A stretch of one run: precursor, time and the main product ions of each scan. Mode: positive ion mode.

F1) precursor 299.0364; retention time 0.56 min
198.994 100
199.997 6
200.994 35
208.989 16
210.988 4
299.036 57

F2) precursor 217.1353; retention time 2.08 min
131.062 6
132.068 8
145.079 4
158.086 3
159.095 4
173.110 100
174.113 7
201.103 99
202.107 4

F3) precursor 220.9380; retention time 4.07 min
119.086 6
121.102 11
133.101 9
161.110 4
175.149 6
187.108 6
203.146 44
204.148 11
219.177 100
